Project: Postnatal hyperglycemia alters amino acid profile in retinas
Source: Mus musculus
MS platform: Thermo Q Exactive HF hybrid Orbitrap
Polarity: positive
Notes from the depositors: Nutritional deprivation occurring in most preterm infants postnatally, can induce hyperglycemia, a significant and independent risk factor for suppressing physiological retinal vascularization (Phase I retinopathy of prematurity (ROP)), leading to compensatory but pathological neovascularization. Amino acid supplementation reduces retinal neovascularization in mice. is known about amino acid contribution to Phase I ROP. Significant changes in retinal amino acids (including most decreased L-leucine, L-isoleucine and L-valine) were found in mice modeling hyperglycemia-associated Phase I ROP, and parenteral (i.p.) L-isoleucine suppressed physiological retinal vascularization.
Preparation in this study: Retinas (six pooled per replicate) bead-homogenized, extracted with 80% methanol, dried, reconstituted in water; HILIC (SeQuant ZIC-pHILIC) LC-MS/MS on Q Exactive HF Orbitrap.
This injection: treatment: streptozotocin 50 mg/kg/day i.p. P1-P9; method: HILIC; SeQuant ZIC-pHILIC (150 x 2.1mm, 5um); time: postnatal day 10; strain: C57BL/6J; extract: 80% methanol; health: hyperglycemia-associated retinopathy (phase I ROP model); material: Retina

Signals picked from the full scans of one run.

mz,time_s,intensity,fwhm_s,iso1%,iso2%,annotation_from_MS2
171.1490,182,5.3e7,12,9,-,
217.1004,182,9.4e5,12,11,5,C9H17N2O2S+
215.0959,182,4.5e5,10,-,-,
175.0899,183,1.4e6,10,7,-,
244.1903,186,1.1e6,10,15,-,C13H26NO3+
224.0836,186,5.4e5,14,13,31,
251.9808,186,5.3e5,38,-,-,
226.1801,186,5.1e5,8,12,-,
221.0742,187,5.3e6,12,9,3,2-(4-Morpholinyl)benzothiazole; C11H12N2OS [M+H]+
344.2792,187,5.3e5,14,20,-,
193.1434,189,1.8e6,8,7,-,C9H21O4+
179.0637,189,1.3e6,10,7,-,
195.1239,189,9.3e5,8,9,9,C9H15N4O+
210.1699,189,6.6e5,8,10,-,
201.1233,190,1.3e6,10,7,-,
190.0895,190,4.8e5,8,-,-,
128.1072,191,5.8e5,8,-,-,
344.2277,191,4.5e5,8,15,-,
156.1383,193,3.9e6,10,9,6,
157.1336,193,3.5e6,8,6,-,C8H17N2O+
159.1128,193,2.5e6,11,5,-,C7H15N2O2+
194.1176,196,1.1e6,8,-,-,C11H16NO2+
300.2015,196,1.0e6,7,11,-,C12H26O7 [M+NH4]+
176.0739,197,6.4e6,6,6,3,C7H14NO2S+
302.1960,197,2.6e6,8,13,-,C15H28NO5+
239.1486,197,1.5e6,6,7,-,
256.1753,197,1.4e6,6,7,3,
187.1441,197,9.6e5,10,7,-,
222.1124,197,8.7e5,6,10,-,
265.1644,197,8.5e5,7,11,-,
360.2741,197,4.9e5,7,20,-,
192.1595,198,2.2e6,10,6,-,Triisopropanolamine; C9H21NO3 [M+H]+
239.1389,198,8.6e5,8,10,-,
332.2429,198,8.6e5,7,13,-,
173.0744,198,8.4e5,13,-,-,
208.0968,198,4.8e5,6,-,-,
195.1226,203,8.8e5,19,-,-,C9H15N4O+
117.1025,204,2.4e6,15,4,-,
138.0914,208,4.5e5,29,5,-,
143.1179,210,2.0e6,16,6,-,
145.0971,210,1.4e6,19,4,-,
114.0917,210,1.4e6,18,5,-,
162.0582,214,2.0e6,40,5,3,C6H12NO2S+
198.0524,216,5.6e5,15,3,-,
236.0915,216,5.0e5,44,11,-,
181.0259,218,6.8e5,15,4,-,
128.9536,219,8.5e5,62,-,-,
221.1105,228,9.1e6,29,12,4,C12H16N2S [M+H]+
144.9821,245,4.5e6,30,3,45,
298.0965,248,1.1e6,26,10,3,5'-methylthioadenosine; C11H15N5O3S [M+H]+
192.0687,248,8.8e5,28,-,-,
88.0763,251,1.2e6,18,3,-,
159.1127,251,6.7e5,24,-,-,
124.0524,252,4.9e5,4,-,-,
123.0797,252,4.5e5,8,-,-,
131.0815,255,5.4e6,17,4,-,
89.0715,256,4.0e6,17,3,-,
123.0794,256,1.9e6,7,-,-,
194.0810,256,4.7e5,46,-,-,
123.0304,260,4.7e6,11,-,-,
79.0219,262,9.7e5,17,-,-,
123.0804,263,4.0e6,5,8,-,
123.0553,265,4.1e8,21,7,-,
124.0525,265,2.9e6,20,7,-,
164.0817,265,1.7e6,21,8,-,C8H10N3O+
80.0501,265,6.3e5,13,7,-,
119.0607,267,1.0e6,15,8,-,
123.0312,268,4.1e6,7,6,-,
123.0805,268,3.3e6,8,7,-,
123.1294,268,7.2e5,5,-,-,
122.9805,268,6.3e5,7,-,-,
123.0798,271,4.7e6,19,5,-,
123.0802,273,2.8e6,6,-,-,
153.0657,281,3.8e6,24,-,-,C7H8N2O2 [M+H]+
250.0931,288,1.6e6,21,9,-,C10H12N5O3+
148.0425,289,3.2e6,25,4,3,
246.1697,294,5.9e6,37,12,-,
202.1799,300,3.0e6,28,10,-,
92.0375,330,4.5e5,392,-,-,
232.1542,337,1.5e7,25,11,-,
268.1837,347,1.7e6,20,11,-,
268.1035,350,2.4e8,24,11,1,
479.1918,350,1.2e6,25,20,5,
137.0651,350,7.3e5,12,-,-,
290.0856,350,6.8e5,19,14,-,
269.1020,352,2.7e6,25,-,-,
268.0238,352,1.7e6,21,11,-,
171.1491,354,6.8e5,58,11,-,
191.0483,355,2.9e6,25,5,3,C6H11N2O3S+
276.1801,355,2.2e6,25,13,-,CAR 6:0;O; C13H25NO5 [M+H]+
372.0775,355,5.5e5,31,-,-,
138.0341,358,2.1e6,19,1,4,
88.0221,359,2.3e6,19,3,5,
268.0255,359,1.1e6,15,-,-,
134.0271,360,1.3e7,20,3,4,
150.1124,364,8.4e5,14,5,-,
268.1808,364,5.6e5,6,12,-,
220.1177,367,3.4e7,23,10,1,
202.1072,369,4.9e5,19,10,-,
136.0617,371,3.4e7,20,6,-,
